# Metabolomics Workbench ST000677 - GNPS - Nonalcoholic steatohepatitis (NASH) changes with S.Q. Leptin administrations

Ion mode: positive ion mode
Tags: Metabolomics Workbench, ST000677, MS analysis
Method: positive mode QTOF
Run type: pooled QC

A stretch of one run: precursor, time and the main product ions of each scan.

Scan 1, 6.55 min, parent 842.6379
over 25%: m/z 784.5865
5 to 25%: m/z 842.6365 / 184.0730

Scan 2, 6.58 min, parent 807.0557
over 25%: m/z 747.4878 / 623.4990 / 184.0727 / 748.4994
5 to 25%: m/z 624.5031 / 601.5192 / 146.9819 / 784.5819 / 803.9850

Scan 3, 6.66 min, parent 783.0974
over 25%: m/z 184.0739
up to 5%: m/z 781.5543 / 185.0756 / 125.0008 / 780.5594 / 759.5795

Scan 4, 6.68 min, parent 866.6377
over 25%: m/z 808.5848
5 to 25%: m/z 866.6334 / 184.0731

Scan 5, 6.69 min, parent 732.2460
over 25%: m/z 184.0733
5 to 25%: m/z 185.0766
up to 5%: m/z 124.9999

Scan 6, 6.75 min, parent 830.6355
over 25%: m/z 772.5828
5 to 25%: m/z 184.0726 / 771.4908 / 647.5038
up to 5%: m/z 743.5709 / 647.4819 / 743.6069 / 625.5013

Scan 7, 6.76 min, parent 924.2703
over 25%: m/z 924.2712
5 to 25%: m/z 371.1000 / 355.0695 / 429.0865 / 445.1190 / 889.2388 / 341.0174 / 281.0514
up to 5%: m/z 503.1085 / 519.1384

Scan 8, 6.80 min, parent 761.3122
over 25%: m/z 184.0733
5 to 25%: m/z 185.0756 / 125.0002 / 759.1637
up to 5%: m/z 86.0978 / 496.3414

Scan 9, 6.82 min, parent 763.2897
over 25%: m/z 184.0733 / 185.0762
5 to 25%: m/z 186.0774
up to 5%: m/z 124.9996 / 761.1621

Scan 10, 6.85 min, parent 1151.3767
over 25%: m/z 782.5627 / 760.5841
5 to 25%: m/z 783.5740 / 184.0719 / 723.4960
up to 5%: m/z 599.4935 / 761.5917 / 761.5686

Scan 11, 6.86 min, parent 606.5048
over 25%: m/z 606.5112 / 311.2584 / 571.4712 / 589.4834 / 335.2572
5 to 25%: m/z 261.2212 / 337.2724 / 239.1467 / 309.2394 / 243.2072

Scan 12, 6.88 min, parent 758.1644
over 25%: m/z 184.0731
up to 5%: m/z 185.0748

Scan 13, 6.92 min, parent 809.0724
over 25%: m/z 184.0732
5 to 25%: m/z 749.5062 / 625.5173 / 750.5092 / 626.5129 / 603.5323 / 786.6011
up to 5%: m/z 809.0678 / 791.6445 / 807.0778

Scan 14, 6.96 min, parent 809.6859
over 25%: m/z 184.0733
5 to 25%: m/z 750.5115 / 626.5193 / 786.5982 / 791.6429
up to 5%: m/z 749.5088 / 625.5206 / 807.0674 / 604.5386

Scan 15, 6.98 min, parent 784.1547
over 25%: m/z 184.0729
5 to 25%: m/z 185.0765
up to 5%: m/z 782.0691

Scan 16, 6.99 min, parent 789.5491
over 25%: m/z 184.0732 / 185.0762 / 186.0775
5 to 25%: m/z 787.0920
up to 5%: m/z 187.0810 / 124.9999

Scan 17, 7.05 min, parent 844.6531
over 25%: m/z 786.6014
5 to 25%: m/z 844.6515 / 184.0732

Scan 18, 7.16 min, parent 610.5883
over 25%: m/z 610.5863
5 to 25%: m/z 59.0627 / 575.4932
up to 5%: m/z 534.5233 / 338.2782 / 593.5039 / 312.2617 / 339.2782 / 313.2646 / 311.2607

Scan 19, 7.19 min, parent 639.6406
over 25%: m/z 639.6364 / 88.1128
5 to 25%: m/z 534.5168 / 264.2690 / 621.6130
up to 5%: m/z 622.3346 / 622.4183 / 566.2425 / 552.5363 / 534.5463

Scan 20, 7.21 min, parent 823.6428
over 25%: m/z 823.6401
5 to 25%: m/z 812.6131 / 184.0719
up to 5%: m/z 775.5219 / 185.0748 / 813.6207 / 651.5422 / 640.5223 / 651.5180

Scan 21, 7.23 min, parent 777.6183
over 25%: m/z 386.2782 / 385.2739 / 636.5403 / 392.2930 / 393.2957
5 to 25%: m/z 759.5535 / 509.2841
up to 5%: m/z 508.2823 / 635.5395 / 308.3031

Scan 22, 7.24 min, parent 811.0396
over 25%: m/z 184.0729
up to 5%: m/z 808.5786 / 786.5950 / 124.9993 / 787.6110 / 185.0769

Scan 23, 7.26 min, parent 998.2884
over 25%: m/z 998.2910
5 to 25%: m/z 371.1024 / 355.0703 / 429.0897 / 445.1202 / 963.2653 / 503.1071 / 341.0182
up to 5%: m/z 281.0511 / 519.1356

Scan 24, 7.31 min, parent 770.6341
over 25%: m/z 629.5505 / 184.0730
up to 5%: m/z 768.1446 / 502.3304

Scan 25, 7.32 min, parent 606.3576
over 25%: m/z 279.1147 / 336.1811 / 280.1182 / 335.1778 / 272.2096 / 223.0514 / 550.2572 / 271.2056
5 to 25%: m/z 494.1949 / 224.0549

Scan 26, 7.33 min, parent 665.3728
over 25%: m/z 623.3263 / 605.3143 / 567.2664 / 665.3679
5 to 25%: m/z 215.1424 / 549.2498 / 335.1750 / 159.0800 / 271.2046 / 259.0757

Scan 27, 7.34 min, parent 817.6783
over 25%: m/z 817.6743 / 759.6349
5 to 25%: m/z 184.0724 / 759.5721
up to 5%: m/z 758.5381 / 799.6528 / 758.5052 / 465.3476 / 634.5256 / 465.3679

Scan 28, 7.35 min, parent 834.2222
over 25%: m/z 834.2176 / 355.0705 / 371.1023
5 to 25%: m/z 774.5828 / 650.5839 / 775.5421 / 445.1200 / 184.0714 / 429.0868 / 281.0504

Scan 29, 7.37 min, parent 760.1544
over 25%: m/z 184.0735
up to 5%: m/z 741.6267 / 185.0761 / 124.9994

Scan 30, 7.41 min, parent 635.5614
over 25%: m/z 600.5091 / 618.5176 / 340.2933 / 339.2899
5 to 25%: m/z 338.2777 / 337.2752 / 336.2610 / 335.2575
up to 5%: m/z 261.2204 / 599.5080

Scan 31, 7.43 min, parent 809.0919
over 25%: m/z 749.5593 / 625.5711 / 184.0728 / 809.1006 / 788.6120
5 to 25%: m/z 625.5214 / 784.5818 / 624.5783 / 750.5633 / 789.6342

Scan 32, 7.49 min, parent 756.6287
over 25%: m/z 738.6221 / 615.5643 / 184.0735 / 576.5725
5 to 25%: m/z 364.2914 / 236.2357 / 363.2917 / 393.2934 / 613.5474 / 594.5751

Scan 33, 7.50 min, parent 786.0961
over 25%: m/z 184.0732
up to 5%: m/z 767.6405 / 124.9996

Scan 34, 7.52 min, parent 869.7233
over 25%: m/z 811.6610
5 to 25%: m/z 184.0728

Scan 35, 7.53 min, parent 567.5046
over 25%: m/z 549.5483 / 567.4983 / 549.4797 / 549.5093
5 to 25%: m/z 236.2460 / 313.2684 / 264.2614 / 311.2549 / 265.2769 / 237.2432

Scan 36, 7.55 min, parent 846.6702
over 25%: m/z 788.6172
5 to 25%: m/z 184.0733

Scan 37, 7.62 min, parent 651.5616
over 25%: m/z 633.6123 / 59.0642

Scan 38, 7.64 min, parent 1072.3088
over 25%: m/z 1072.3062
5 to 25%: m/z 371.1016 / 355.0697 / 1037.2721 / 445.1197 / 429.0884 / 503.1067 / 281.0506 / 341.0175
up to 5%: m/z 519.1370

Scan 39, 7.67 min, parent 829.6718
over 25%: m/z 829.6827
5 to 25%: m/z 667.6439 / 184.0722 / 649.6347
up to 5%: m/z 666.6375 / 771.6016 / 821.6635 / 811.6838 / 822.6382 / 648.6282

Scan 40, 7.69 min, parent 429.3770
over 25%: m/z 429.3743
5 to 25%: m/z 165.0884
up to 5%: m/z 233.1562 / 411.3746 / 163.1085 / 219.1389 / 163.1210 / 289.2191 / 149.0948 / 414.3600

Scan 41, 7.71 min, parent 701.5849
over 25%: m/z 184.0727 / 641.5090 / 59.0616
5 to 25%: m/z 455.3355 / 684.5507 / 683.5762 / 666.4081 / 524.4709

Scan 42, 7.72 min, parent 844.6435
over 25%: m/z 786.5983 / 785.5430
5 to 25%: m/z 184.0711 / 788.6004
up to 5%: m/z 661.5549 / 639.5676 / 787.6060

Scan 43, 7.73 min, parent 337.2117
over 25%: m/z 59.0628
up to 5%: m/z 58.8890 / 279.0923 / 81.0704 / 95.0876 / 216.9509 / 67.0580 / 55.0680 / 123.1189

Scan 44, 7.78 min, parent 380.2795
over 25%: m/z 102.1272 / 380.2780
5 to 25%: m/z 149.0232 / 60.0888
up to 5%: m/z 279.1562

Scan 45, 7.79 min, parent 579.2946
over 25%: m/z 301.1414

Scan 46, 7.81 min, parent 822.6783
over 25%: m/z 809.6511 / 184.0722 / 763.5811
5 to 25%: m/z 639.5820 / 776.5964 / 750.5789 / 764.6108 / 626.5868 / 750.5522 / 652.5978

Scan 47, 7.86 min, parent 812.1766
over 25%: m/z 184.0725 / 810.6559 / 787.6772 / 788.6705 / 809.6412 / 809.6741
5 to 25%: m/z 752.5856 / 628.5840 / 776.5878 / 751.5638

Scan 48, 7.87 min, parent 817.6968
over 25%: m/z 817.6921
5 to 25%: m/z 759.5739 / 184.0735
up to 5%: m/z 186.0755 / 185.0761 / 187.0799 / 799.6885 / 758.5872 / 815.0886 / 655.6350

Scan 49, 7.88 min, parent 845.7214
over 25%: m/z 787.6684 / 845.7194
5 to 25%: m/z 184.0725
up to 5%: m/z 787.5936

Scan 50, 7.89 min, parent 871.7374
over 25%: m/z 813.6835
5 to 25%: m/z 871.7333 / 184.0728

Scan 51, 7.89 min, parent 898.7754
over 25%: m/z 898.7706 / 840.6498
5 to 25%: m/z 184.0714
up to 5%: m/z 86.0969 / 827.7205 / 839.5989 / 827.6815 / 198.0863 / 813.6819 / 813.6506

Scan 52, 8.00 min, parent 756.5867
over 25%: m/z 756.5770
5 to 25%: m/z 337.2744 / 420.3226 / 615.5840 / 184.0744
up to 5%: m/z 460.2838 / 697.4871 / 339.2835 / 335.3325 / 738.5742

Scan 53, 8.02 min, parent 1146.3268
over 25%: m/z 1146.3292
5 to 25%: m/z 1111.2930 / 371.1024 / 355.0709 / 429.0902 / 445.1215 / 503.1096
up to 5%: m/z 281.0517 / 341.0189 / 519.1368

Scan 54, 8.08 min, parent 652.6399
over 25%: m/z 652.6309
5 to 25%: m/z 355.2853 / 407.3140 / 575.5035 / 547.4620 / 379.2826 / 617.5588 / 59.0649 / 379.3022 / 617.5341

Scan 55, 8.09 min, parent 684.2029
over 25%: m/z 684.2035
5 to 25%: m/z 429.0903 / 341.0193 / 355.0701
up to 5%: m/z 221.0826 / 281.0548 / 207.0317 / 266.9971 / 400.9865 / 682.0280

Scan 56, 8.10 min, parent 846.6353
over 25%: m/z 846.6394
5 to 25%: m/z 788.6131 / 787.5616
up to 5%: m/z 684.6552 / 663.5612 / 184.0720 / 666.6450 / 787.6546 / 759.5872 / 641.5914

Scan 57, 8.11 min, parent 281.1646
over 25%: m/z 151.0283 / 150.0256 / 149.0223 / 281.1662
5 to 25%: m/z 207.0916 / 206.0889 / 121.0278
up to 5%: m/z 122.0312 / 205.0863 / 123.0338

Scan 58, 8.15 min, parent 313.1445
over 25%: m/z 149.0209 / 91.0541 / 313.1426 / 205.0829
5 to 25%: m/z 296.1966 / 205.0930
up to 5%: m/z 257.2412 / 95.0839 / 170.1145

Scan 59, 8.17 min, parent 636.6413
over 25%: m/z 618.6184 / 636.6334 / 264.2658
5 to 25%: m/z 601.5258 / 282.2792 / 337.2764 / 339.2957 / 600.5998
up to 5%: m/z 601.4980 / 59.0618

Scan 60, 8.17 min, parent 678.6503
over 25%: m/z 678.6501
5 to 25%: m/z 59.0622 / 407.3150
up to 5%: m/z 381.3057 / 573.4806 / 602.5886 / 661.4630 / 661.5386 / 379.2817 / 643.5396

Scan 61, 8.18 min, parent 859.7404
over 25%: m/z 801.6843 / 859.7357
5 to 25%: m/z 184.0729

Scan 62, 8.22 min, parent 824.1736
over 25%: m/z 764.5913 / 640.5988
5 to 25%: m/z 765.5984 / 641.6010 / 824.1674
up to 5%: m/z 600.6035

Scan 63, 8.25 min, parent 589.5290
over 25%: m/z 589.5342
5 to 25%: m/z 59.0613 / 311.2574
up to 5%: m/z 559.3854 / 370.3548 / 311.1454 / 193.1910

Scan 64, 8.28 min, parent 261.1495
over 25%: m/z 98.9741 / 140.0020 / 187.1068 / 99.9773
5 to 25%: m/z 159.9957 / 244.1169 / 220.0946 / 141.0076
up to 5%: m/z 160.0082

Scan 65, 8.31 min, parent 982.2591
over 25%: m/z 982.2538
5 to 25%: m/z 371.0966 / 355.0682 / 445.1175 / 429.0883
up to 5%: m/z 341.0123 / 281.0541 / 837.6849 / 964.7500 / 503.1213

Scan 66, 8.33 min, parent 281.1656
over 25%: m/z 151.0279 / 150.0263 / 149.0225 / 281.1663
5 to 25%: m/z 207.0916 / 206.0913
up to 5%: m/z 122.0307 / 205.0882 / 123.0345 / 121.0269

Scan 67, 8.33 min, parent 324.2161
over 25%: m/z 324.2163 / 149.0238 / 279.1591
5 to 25%: m/z 205.0837 / 307.2438
up to 5%: m/z 306.2056 / 86.0970 / 151.1056 / 95.0874

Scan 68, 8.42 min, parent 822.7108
over 25%: m/z 822.7083
5 to 25%: m/z 763.6354
up to 5%: m/z 639.6398 / 184.0735 / 763.5595 / 815.7057 / 764.6082 / 806.5471 / 638.5959 / 762.6379

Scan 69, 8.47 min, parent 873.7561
over 25%: m/z 815.7002
5 to 25%: m/z 873.7510 / 184.0725
up to 5%: m/z 814.5800

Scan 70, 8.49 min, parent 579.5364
over 25%: m/z 301.1404 / 579.5370

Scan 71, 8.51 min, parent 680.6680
over 25%: m/z 680.6646
5 to 25%: m/z 663.4550 / 407.3150 / 575.5036 / 59.0625 / 383.3169 / 607.3915
up to 5%: m/z 551.3298 / 604.6031 / 495.2651

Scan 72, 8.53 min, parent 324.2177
over 25%: m/z 324.2140 / 149.0247 / 279.1600
5 to 25%: m/z 205.0844
up to 5%: m/z 307.2164 / 279.0909 / 121.0298 / 101.0639 / 93.0362

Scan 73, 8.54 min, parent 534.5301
over 25%: m/z 534.5236
5 to 25%: m/z 264.2675 / 516.5132
up to 5%: m/z 517.3366 / 294.2745 / 252.2721 / 532.8311 / 282.2764 / 439.1280 / 517.2242

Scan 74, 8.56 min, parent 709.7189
over 25%: m/z 709.7137
5 to 25%: m/z 88.1118 / 664.4480 / 604.5938 / 622.6047
up to 5%: m/z 604.6201 / 586.5990 / 430.2443 / 608.3934 / 59.0639

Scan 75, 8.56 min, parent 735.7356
over 25%: m/z 735.7351
5 to 25%: m/z 88.1129 / 630.6150 / 339.2830 / 648.6253
up to 5%: m/z 184.0740 / 264.2652 / 718.5349 / 733.2579 / 648.6609

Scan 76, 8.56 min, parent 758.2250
over 25%: m/z 758.2209
5 to 25%: m/z 281.0495 / 503.1073 / 429.0878 / 341.0175
up to 5%: m/z 415.0360 / 355.0697 / 184.0714 / 221.0836 / 147.0637

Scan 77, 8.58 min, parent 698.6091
over 25%: m/z 698.6124 / 369.3543
5 to 25%: m/z 663.5782 / 295.2261
up to 5%: m/z 680.6415 / 680.6639 / 189.1640 / 681.4580 / 662.6553 / 161.1325

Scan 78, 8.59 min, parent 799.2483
over 25%: m/z 799.2567
5 to 25%: m/z 391.2857 / 184.0734
up to 5%: m/z 59.0632 / 760.5950 / 392.2787 / 149.0187

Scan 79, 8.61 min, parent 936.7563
over 25%: m/z 878.7032
5 to 25%: m/z 658.6122 / 851.6946
up to 5%: m/z 184.0727 / 901.7303

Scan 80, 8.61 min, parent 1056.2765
over 25%: m/z 1056.2815
5 to 25%: m/z 371.1022 / 355.0690 / 445.1213 / 429.0891
up to 5%: m/z 281.0510 / 341.0193 / 519.1456 / 503.1060 / 297.0854

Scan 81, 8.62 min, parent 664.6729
over 25%: m/z 664.6657 / 646.6418
5 to 25%: m/z 608.3920 / 496.2699 / 552.3323 / 59.0624 / 629.5429 / 279.2886
up to 5%: m/z 628.6215 / 647.6768

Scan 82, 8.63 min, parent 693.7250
over 25%: m/z 693.7184 / 630.6239 / 414.2686
5 to 25%: m/z 658.5788 / 88.1120 / 415.2708 / 648.6228 / 413.2690 / 262.2485 / 301.1385

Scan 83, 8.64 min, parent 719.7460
over 25%: m/z 719.7363
5 to 25%: m/z 88.1124 / 632.6372
up to 5%: m/z 632.6057 / 184.0706 / 701.6675 / 441.2988 / 266.2777 / 618.6296 / 575.4338

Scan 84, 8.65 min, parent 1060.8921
over 25%: m/z 670.6081 / 1060.8818
up to 5%: m/z 413.2610 / 1043.8229

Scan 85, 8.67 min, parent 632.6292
over 25%: m/z 632.6287
5 to 25%: m/z 614.6229 / 266.2829
up to 5%: m/z 284.2915 / 268.2984 / 263.2530 / 264.2626 / 349.3511 / 286.3170 / 262.2553

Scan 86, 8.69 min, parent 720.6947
over 25%: m/z 720.6944
5 to 25%: m/z 579.5360
up to 5%: m/z 59.0627 / 184.0739 / 703.5242 / 644.6395 / 619.6212 / 633.6603 / 702.7062 / 601.6096

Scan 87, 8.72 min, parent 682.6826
over 25%: m/z 682.6830 / 665.4611 / 619.6213
5 to 25%: m/z 609.3960 / 637.6279 / 465.3911 / 647.5845 / 553.3295 / 264.2647 / 59.0619

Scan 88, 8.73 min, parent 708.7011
over 25%: m/z 708.6982
5 to 25%: m/z 663.4537 / 59.0618
up to 5%: m/z 551.3271 / 650.6421 / 429.2387 / 495.2592 / 88.1112 / 607.3841 / 673.6215

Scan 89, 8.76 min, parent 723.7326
over 25%: m/z 723.7346
5 to 25%: m/z 88.1124 / 663.4541 / 618.6196 / 636.6283 / 706.4982
up to 5%: m/z 607.3846 / 370.3553 / 369.3519 / 551.3369

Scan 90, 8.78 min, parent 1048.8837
over 25%: m/z 658.6075 / 1048.8910
5 to 25%: m/z 413.2710
up to 5%: m/z 988.5613

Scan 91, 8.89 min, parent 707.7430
over 25%: m/z 524.4769 / 707.7385 / 429.2406 / 690.7069
5 to 25%: m/z 672.6198 / 88.1122 / 647.5522 / 690.7411 / 620.6404 / 317.1204

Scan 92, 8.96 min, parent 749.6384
over 25%: m/z 632.6306 / 650.6406
5 to 25%: m/z 59.0614 / 433.3515 / 264.2669 / 432.3545 / 493.3679 / 614.6256
up to 5%: m/z 602.6417 / 433.3779

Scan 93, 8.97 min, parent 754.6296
over 25%: m/z 672.6218 / 754.6259
up to 5%: m/z 713.4023 / 713.3765 / 695.5291

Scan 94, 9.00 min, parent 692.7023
over 25%: m/z 692.7002 / 414.2673 / 413.2635
5 to 25%: m/z 301.1409 / 302.1426 / 59.0612
up to 5%: m/z 657.5590 / 307.2620 / 674.6478

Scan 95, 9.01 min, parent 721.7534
over 25%: m/z 721.7491
5 to 25%: m/z 88.1127 / 634.6436 / 580.5436
up to 5%: m/z 634.6694 / 451.2154 / 59.0622 / 397.2655 / 686.6168 / 184.0733

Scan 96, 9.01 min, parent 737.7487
over 25%: m/z 737.7516
5 to 25%: m/z 88.1122 / 632.6271 / 702.5775 / 650.6619 / 720.5444
up to 5%: m/z 720.5859 / 646.6672 / 59.0625 / 264.2643

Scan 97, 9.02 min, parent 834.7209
over 25%: m/z 834.7111
5 to 25%: m/z 537.4547 / 561.4509 / 184.0732 / 563.4733 / 589.4792 / 775.5248 / 547.4740 / 535.4346 / 549.4924

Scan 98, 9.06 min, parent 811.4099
over 25%: m/z 811.4073 / 709.3808
5 to 25%: m/z 184.0725
up to 5%: m/z 752.5296 / 185.0751 / 600.5057 / 492.4083

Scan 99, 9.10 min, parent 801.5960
over 25%: m/z 184.0735
5 to 25%: m/z 595.4816 / 219.1748 / 783.6847
up to 5%: m/z 595.4454 / 185.0767

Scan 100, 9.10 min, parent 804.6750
over 25%: m/z 804.6829
5 to 25%: m/z 413.2678 / 414.2704 / 184.0732 / 575.5085
up to 5%: m/z 745.4789 / 621.4881 / 573.4889 / 577.5145 / 495.4473
